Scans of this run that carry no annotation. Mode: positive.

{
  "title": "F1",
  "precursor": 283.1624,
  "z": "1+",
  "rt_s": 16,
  "Mz": [140.0682, 150.0774, 166.0839, 167.0874, 283.1625],
  "height": [542, 55, 1000, 32, 130]
}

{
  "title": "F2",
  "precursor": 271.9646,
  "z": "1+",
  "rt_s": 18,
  "Mz": [62.9822, 80.9480, 82.9450, 96.9220, 123.0665, 140.0683, 212.9749, 212.9996, 214.0062, 214.9904, 234.9815, 271.9650],
  "height": [77, 1000, 395, 37, 32, 52, 127, 165, 717, 35, 219, 57]
}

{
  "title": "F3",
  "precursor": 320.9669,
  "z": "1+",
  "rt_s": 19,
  "Mz": [62.9821, 80.9480, 82.9450, 87.9771, 105.0034, 117.0033, 118.0867, 135.0029, 140.9032, 142.9829, 144.1011, 144.9876, 158.9638, 164.9198, 166.8798, 169.9858, 173.0298, 174.0136, 191.0406, 194.0224, 199.9901, 200.9747, 203.0152, 203.0529, 204.1227, 251.0410, 275.0590, 279.0399],
  "height": [67, 792, 642, 376, 194, 53, 47, 179, 66, 164, 47, 64, 96, 446, 47, 623, 70, 89, 796, 518, 55, 238, 1000, 330, 89, 48, 48, 53]
}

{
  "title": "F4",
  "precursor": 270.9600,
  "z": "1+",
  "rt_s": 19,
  "Mz": [62.9821, 80.9480, 140.0681, 212.9752, 212.9997, 214.0065, 234.9814, 243.0033, 261.0141],
  "height": [40, 1000, 42, 75, 139, 51, 223, 57, 31]
}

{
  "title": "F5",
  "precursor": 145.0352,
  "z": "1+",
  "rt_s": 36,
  "Mz": [62.9294, 84.9598, 85.0285, 97.0076, 98.0965, 102.9703, 103.9555, 104.0085, 121.9662, 122.0192, 125.9862, 126.0913, 136.0349, 145.0352],
  "height": [114, 716, 33, 66, 35, 89, 63, 40, 565, 1000, 47, 33, 42, 185]
}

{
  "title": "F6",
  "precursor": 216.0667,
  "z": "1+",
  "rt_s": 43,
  "Mz": [56.9654, 57.9041, 74.0967, 84.9598, 92.9002, 110.0607, 126.1343, 133.9267, 151.9375, 170.1171, 174.9398, 174.9534, 192.9481, 198.1124, 216.0662],
  "height": [55, 48, 69, 64, 76, 48, 50, 709, 1000, 59, 63, 448, 78, 88, 712]
}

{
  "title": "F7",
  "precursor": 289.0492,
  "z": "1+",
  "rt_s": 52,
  "Mz": [56.9653, 84.9598, 113.9635, 148.9917, 167.0013, 174.0229, 185.0116, 192.0331, 215.0494, 217.0655, 220.0276, 230.9626, 235.0756, 243.0444, 248.9739, 261.0546, 262.0582, 266.9850, 279.0650, 284.0705],
  "height": [142, 73, 73, 35, 88, 98, 44, 76, 100, 30, 67, 83, 31, 93, 218, 1000, 32, 124, 235, 263]
}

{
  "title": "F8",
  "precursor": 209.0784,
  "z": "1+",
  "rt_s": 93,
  "Mz": [84.9598, 102.9705, 125.9860, 143.9968, 149.0597, 150.0916, 162.0551, 167.0130, 178.0862, 186.9654, 209.0786],
  "height": [1000, 102, 201, 250, 99, 73, 157, 77, 64, 69, 119]
}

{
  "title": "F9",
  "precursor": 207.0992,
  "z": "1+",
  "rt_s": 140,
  "Mz": [84.9598, 102.9703, 125.9862, 143.9968, 167.0130, 184.9692, 190.0320, 207.0990],
  "height": [1000, 132, 271, 267, 86, 50, 68, 128]
}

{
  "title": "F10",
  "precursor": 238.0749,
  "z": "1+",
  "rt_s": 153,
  "Mz": [56.9653, 59.0495, 156.0329, 173.0481, 174.0439, 197.0475, 206.1178, 215.0590, 233.0694, 238.0755],
  "height": [33, 231, 58, 51, 31, 156, 86, 1000, 271, 212]
}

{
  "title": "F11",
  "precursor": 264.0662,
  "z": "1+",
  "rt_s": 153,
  "Mz": [61.0192, 66.9630, 71.8785, 84.9597, 109.1008, 218.1862, 264.0659],
  "height": [60, 61, 55, 84, 64, 70, 1000]
}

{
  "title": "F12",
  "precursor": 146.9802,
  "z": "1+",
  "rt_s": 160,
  "Mz": [64.9276, 97.0076, 105.9537, 121.9663, 122.0193, 123.9643, 124.0148, 128.9506, 137.9802, 146.9802],
  "height": [226, 50, 116, 30, 53, 1000, 141, 49, 33, 223]
}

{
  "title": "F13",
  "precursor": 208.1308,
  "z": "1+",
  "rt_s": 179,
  "Mz": [84.9598, 102.9703, 125.9862, 143.9968, 167.0127, 208.1310],
  "height": [1000, 130, 255, 262, 85, 111]
}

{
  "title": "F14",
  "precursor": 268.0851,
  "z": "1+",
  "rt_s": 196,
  "Mz": [56.9653, 57.0338, 81.0702, 105.0336, 123.0797, 136.0625, 171.0327, 189.0429, 209.0482, 227.0587, 228.0608, 245.0473, 245.0695, 250.0740, 251.1750, 263.0798, 268.0850],
  "height": [41, 40, 45, 41, 44, 52, 70, 61, 52, 760, 50, 125, 1000, 48, 81, 328, 254]
}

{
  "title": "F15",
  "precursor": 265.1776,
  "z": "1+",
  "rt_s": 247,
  "Mz": [67.0548, 79.0543, 80.9320, 81.0702, 91.0539, 95.0854, 119.0851, 123.8741, 207.1040, 207.8809, 223.0938, 229.8331, 241.0737, 265.1772],
  "height": [26, 36, 28, 37, 37, 63, 42, 29, 35, 31, 29, 29, 45, 1000]
}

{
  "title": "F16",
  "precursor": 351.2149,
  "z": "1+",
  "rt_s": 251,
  "Mz": [184.2000, 302.9443, 351.2127],
  "height": [47, 38, 1000]
}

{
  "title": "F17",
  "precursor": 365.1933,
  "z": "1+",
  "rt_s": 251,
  "Mz": [58.0857, 108.9638, 169.1592, 194.1161, 206.9280, 277.1405, 314.2098, 332.2217, 346.2391, 346.2920, 365.1946],
  "height": [106, 83, 100, 110, 149, 205, 124, 229, 119, 142, 1000]
}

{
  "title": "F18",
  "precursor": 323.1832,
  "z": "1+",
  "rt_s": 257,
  "Mz": [80.0497, 84.9597, 157.0843, 182.9043, 184.7905, 235.1296, 241.1097, 259.1237, 272.2035, 282.1364, 291.2062, 300.1477, 304.1908, 304.2262, 306.2064, 318.1591, 323.1804],
  "height": [52, 57, 41, 37, 42, 92, 62, 77, 51, 445, 237, 1000, 54, 193, 55, 96, 691]
}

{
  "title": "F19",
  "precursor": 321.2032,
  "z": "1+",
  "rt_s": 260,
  "Mz": [55.9110, 99.8903, 166.1403, 207.1324, 272.0683, 321.2033],
  "height": [26, 34, 42, 30, 31, 1000]
}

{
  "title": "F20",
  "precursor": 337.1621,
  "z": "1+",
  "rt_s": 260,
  "Mz": [56.9058, 58.0655, 255.9442, 297.1020, 315.1106, 318.2423, 319.1876, 320.2215, 337.1640],
  "height": [42, 50, 65, 104, 92, 65, 59, 635, 1000]
}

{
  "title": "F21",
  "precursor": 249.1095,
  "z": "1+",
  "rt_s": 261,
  "Mz": [81.0701, 84.9598, 93.0695, 95.0855, 119.0846, 125.9861, 143.9968, 184.9513, 185.0482, 203.0585, 203.1431, 207.1354, 208.0627, 208.1389, 231.1375, 231.1744, 240.8651, 249.1096],
  "height": [32, 254, 28, 27, 33, 60, 120, 27, 48, 37, 34, 857, 28, 168, 36, 30, 27, 1000]
}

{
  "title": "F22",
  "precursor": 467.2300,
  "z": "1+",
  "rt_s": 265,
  "Mz": [89.0595, 152.8075, 212.1942, 233.8940, 245.0758, 257.0699, 302.2470, 303.2515, 467.2231],
  "height": [54, 62, 61, 63, 280, 87, 409, 144, 1000]
}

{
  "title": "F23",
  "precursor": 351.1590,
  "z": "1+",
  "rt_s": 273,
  "Mz": [52.9422, 82.9448, 269.1058, 287.1162, 292.1207, 305.1263, 310.1320],
  "height": [35, 40, 278, 1000, 74, 635, 247]
}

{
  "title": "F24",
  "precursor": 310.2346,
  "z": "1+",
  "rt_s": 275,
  "Mz": [63.9028, 64.9623, 67.0546, 81.0700, 83.0860, 92.9254, 93.0700, 95.0854, 137.0591, 149.0961, 201.1306, 275.2008, 278.1364, 286.9221, 310.2348],
  "height": [24, 25, 26, 50, 36, 25, 36, 36, 24, 26, 26, 41, 33, 31, 1000]
}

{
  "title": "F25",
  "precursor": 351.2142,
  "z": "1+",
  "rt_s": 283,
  "Mz": [74.9883, 81.0700, 223.2234, 233.2295, 269.0826, 277.8290, 287.0923, 328.0972, 351.2138],
  "height": [27, 46, 38, 38, 136, 38, 327, 47, 1000]
}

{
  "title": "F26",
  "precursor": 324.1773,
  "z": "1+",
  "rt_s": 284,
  "Mz": [57.9868, 74.9310, 81.0697, 107.0490, 131.0850, 135.1257, 236.8250, 260.9316, 304.0550, 324.1794],
  "height": [53, 96, 67, 62, 89, 57, 73, 85, 67, 1000]
}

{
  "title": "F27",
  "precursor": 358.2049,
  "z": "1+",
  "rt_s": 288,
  "Mz": [56.9652, 69.0704, 90.8995, 121.1009, 125.1121, 204.2099, 317.1783, 333.1689, 335.1893, 336.1897, 358.2036],
  "height": [70, 47, 47, 55, 51, 47, 904, 49, 1000, 75, 346]
}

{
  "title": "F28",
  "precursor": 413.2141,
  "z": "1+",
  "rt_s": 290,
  "Mz": [50.0428, 56.8987, 69.0633, 81.0699, 85.0285, 107.0283, 129.0556, 221.1163, 281.1869, 300.1105, 324.3297, 348.3984, 413.2133],
  "height": [38, 42, 37, 35, 101, 39, 44, 89, 45, 47, 49, 47, 1000]
}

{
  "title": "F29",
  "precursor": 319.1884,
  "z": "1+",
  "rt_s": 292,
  "Mz": [78.9402, 81.0702, 91.0542, 95.0855, 138.9905, 145.1013, 156.0468, 199.0656, 213.0798, 279.1572, 283.0576, 319.1881],
  "height": [35, 40, 47, 42, 34, 35, 36, 33, 51, 49, 37, 1000]
}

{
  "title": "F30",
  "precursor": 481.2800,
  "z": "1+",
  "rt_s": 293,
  "Mz": [213.9789, 316.2645, 317.2663, 353.2047, 481.2798],
  "height": [58, 227, 86, 56, 1000]
}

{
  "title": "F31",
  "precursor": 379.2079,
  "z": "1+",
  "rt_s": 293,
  "Mz": [110.1384, 110.8702, 138.0219, 297.0994, 309.1769, 315.1090, 339.1207, 379.2081],
  "height": [50, 42, 81, 76, 50, 237, 52, 1000]
}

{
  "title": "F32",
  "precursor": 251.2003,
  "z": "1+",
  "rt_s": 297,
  "Mz": [57.0703, 67.0545, 69.0702, 81.0701, 83.0856, 85.0649, 91.0543, 93.0699, 95.0854, 97.0649, 99.0804, 107.0854, 109.1012, 119.0856, 121.1009, 133.1015, 135.1169, 137.0961, 149.1326, 155.1063, 173.1329, 175.1479, 189.1632, 191.1428, 215.1791, 219.1496, 233.1894, 251.1985],
  "height": [171, 223, 112, 354, 99, 135, 106, 201, 545, 253, 138, 197, 320, 213, 235, 206, 189, 355, 112, 271, 121, 193, 110, 202, 197, 133, 405, 1000]
}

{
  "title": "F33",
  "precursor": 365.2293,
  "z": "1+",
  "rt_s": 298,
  "Mz": [51.9117, 104.9976, 114.1306, 206.9286, 288.2976, 301.1312, 329.8415, 365.2302],
  "height": [42, 48, 42, 70, 53, 64, 59, 1000]
}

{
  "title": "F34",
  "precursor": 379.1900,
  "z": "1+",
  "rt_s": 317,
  "Mz": [107.0861, 262.2527, 263.2555, 297.1368, 315.1480, 333.1586],
  "height": [141, 879, 530, 541, 1000, 872]
}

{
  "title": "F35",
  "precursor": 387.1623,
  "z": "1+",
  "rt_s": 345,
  "Mz": [56.9652, 136.9215, 154.9321, 172.9427, 177.9483, 190.9532, 195.9585, 213.9692, 323.1198, 341.1304, 342.1325, 346.1360, 355.1468, 359.1411, 364.1465, 387.1616],
  "height": [158, 295, 625, 1000, 55, 487, 213, 101, 501, 933, 69, 167, 38, 69, 237, 68]
}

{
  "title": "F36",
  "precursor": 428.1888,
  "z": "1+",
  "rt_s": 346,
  "Mz": [56.9652, 136.9214, 154.9321, 172.9427, 177.9480, 190.9532, 195.9586, 213.9693, 305.1079, 323.1197, 324.1228, 341.1305, 342.1341, 346.1359, 355.1453, 359.1415, 364.1465, 387.1626],
  "height": [89, 258, 475, 776, 51, 336, 156, 63, 46, 528, 33, 1000, 67, 186, 57, 52, 256, 61]
}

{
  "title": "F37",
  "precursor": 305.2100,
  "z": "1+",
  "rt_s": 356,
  "Mz": [56.9653, 84.9600, 95.0853, 199.0640, 217.0751, 223.1002, 241.1109, 242.1151, 255.1259, 259.1212, 264.1263, 273.1844, 282.1377, 305.2081],
  "height": [27, 59, 31, 81, 26, 57, 703, 63, 25, 341, 194, 28, 37, 1000]
}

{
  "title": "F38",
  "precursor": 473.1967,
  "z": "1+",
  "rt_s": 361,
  "Mz": [136.9310, 154.9413, 172.9521, 177.9575, 190.9630, 192.9572, 195.9683, 210.9675, 228.9787, 233.9831, 246.9897, 251.9949, 319.1945, 337.2041, 360.2210, 399.1603, 417.1709, 455.1862, 456.1900, 473.1971],
  "height": [164, 226, 212, 26, 43, 41, 27, 249, 187, 47, 14, 22, 288, 236, 70, 48, 20, 464, 19, 1000]
}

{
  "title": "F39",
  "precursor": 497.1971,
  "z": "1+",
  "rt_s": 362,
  "Mz": [136.9309, 154.9415, 172.9524, 184.0736, 192.9570, 195.9696, 210.9678, 228.9786, 233.9832, 343.1944, 344.1968, 361.2046, 384.2194, 423.1615, 455.1879, 473.1975, 474.2015, 479.1866, 480.1886, 497.1983],
  "height": [138, 215, 236, 71, 54, 36, 260, 191, 48, 701, 68, 41, 57, 70, 57, 111, 64, 1000, 118, 226]
}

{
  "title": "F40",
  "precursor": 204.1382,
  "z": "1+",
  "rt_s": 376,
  "Mz": [72.9373, 113.9636, 121.9577, 127.9794, 131.9741, 154.9901, 189.1146, 204.1382],
  "height": [33, 386, 35, 14, 115, 117, 33, 1000]
}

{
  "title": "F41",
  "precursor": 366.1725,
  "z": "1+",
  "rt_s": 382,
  "Mz": [72.9371, 81.0700, 95.0852, 109.1009, 137.0957, 269.1418, 323.1299, 325.1450, 326.1478, 331.2621, 341.1380, 343.1566, 344.1584, 349.2740, 357.1709, 366.1722],
  "height": [33, 32, 44, 32, 36, 93, 249, 951, 79, 125, 38, 1000, 87, 122, 41, 519]
}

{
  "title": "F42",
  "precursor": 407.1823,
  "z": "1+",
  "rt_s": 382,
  "Mz": [67.0545, 95.0856, 129.0533, 323.1299, 325.1457, 326.1487, 343.1567, 344.1608, 357.1697, 366.1727, 384.1597, 407.1829],
  "height": [19, 23, 25, 72, 415, 69, 406, 19, 23, 224, 36, 1000]
}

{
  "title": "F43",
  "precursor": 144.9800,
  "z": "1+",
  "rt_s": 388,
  "Mz": [62.9295, 103.9555, 121.9661, 122.0191, 144.9821],
  "height": [197, 128, 1000, 50, 202]
}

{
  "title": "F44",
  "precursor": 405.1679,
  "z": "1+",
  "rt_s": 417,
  "Mz": [58.9176, 67.0545, 69.0699, 83.0493, 95.0855, 123.1156, 133.0647, 140.0375, 170.9241, 199.1567, 233.1167, 310.3481, 323.1878, 323.2422, 341.1995, 341.2545, 364.2164, 368.1904, 405.1675],
  "height": [41, 46, 40, 307, 45, 51, 924, 1000, 38, 53, 232, 45, 163, 95, 69, 77, 61, 43, 252]
}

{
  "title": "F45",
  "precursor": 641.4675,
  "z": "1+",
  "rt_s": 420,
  "Mz": [59.0495, 89.0596, 133.0856, 227.1631, 267.1620, 285.1724, 301.1316, 303.1832, 304.1875, 321.2095, 322.2165, 338.2038, 339.2203, 340.2246, 357.1960, 357.2329, 362.2352, 375.2012, 380.2476, 387.2051, 538.1128],
  "height": [30, 145, 39, 31, 47, 263, 68, 106, 30, 675, 33, 33, 1000, 98, 43, 466, 175, 53, 201, 131, 30]
}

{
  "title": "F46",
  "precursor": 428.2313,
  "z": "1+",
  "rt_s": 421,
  "Mz": [112.9910, 131.0016, 267.1623, 285.1732, 286.1766, 299.1888, 303.1837, 304.1870, 308.1890, 324.3262, 326.2000, 341.1997, 349.2166, 382.2259, 387.2054, 388.2092, 428.2349],
  "height": [34, 50, 140, 1000, 63, 31, 538, 40, 218, 40, 89, 197, 32, 47, 309, 33, 58]
}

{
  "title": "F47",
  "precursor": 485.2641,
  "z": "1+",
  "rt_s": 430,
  "Mz": [449.2869, 450.2904, 485.2641],
  "height": [1000, 117, 105]
}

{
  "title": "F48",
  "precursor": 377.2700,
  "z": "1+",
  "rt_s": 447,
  "Mz": [67.0546, 69.0702, 71.0858, 81.0700, 83.0857, 89.0597, 93.0698, 95.0854, 97.1013, 107.0852, 109.1012, 112.0601, 121.1011, 123.1169, 133.0854, 135.1168, 159.1150, 179.9364, 335.1661, 335.2382, 336.1702, 337.2054, 359.3300, 377.2663],
  "height": [188, 74, 34, 285, 141, 145, 51, 356, 50, 49, 63, 30, 128, 43, 37, 81, 35, 36, 49, 38, 56, 46, 43, 1000]
}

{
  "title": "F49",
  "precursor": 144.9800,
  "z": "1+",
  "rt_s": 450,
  "Mz": [62.9294, 103.9555, 121.9661, 144.9821],
  "height": [228, 186, 1000, 155]
}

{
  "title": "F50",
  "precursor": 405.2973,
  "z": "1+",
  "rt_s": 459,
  "Mz": [57.0702, 67.0546, 71.0856, 81.0699, 95.0856, 109.1012, 121.1010, 135.1173, 285.7142, 292.7686, 313.2039, 356.2645, 365.2394, 383.2441, 405.2970],
  "height": [46, 36, 33, 36, 61, 33, 34, 34, 33, 31, 47, 37, 56, 48, 1000]
}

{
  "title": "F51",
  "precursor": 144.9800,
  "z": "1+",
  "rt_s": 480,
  "Mz": [62.9295, 103.9555, 121.9661, 144.9821],
  "height": [226, 227, 1000, 146]
}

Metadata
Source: Mus musculus
MS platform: Q Exactive
Extract: methanol-water (4:1)
Material: serum
Treatment: sleep deprivation
Method: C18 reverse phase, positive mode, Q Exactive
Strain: C57BL/6N
Dataset: ONR Primary - plasma
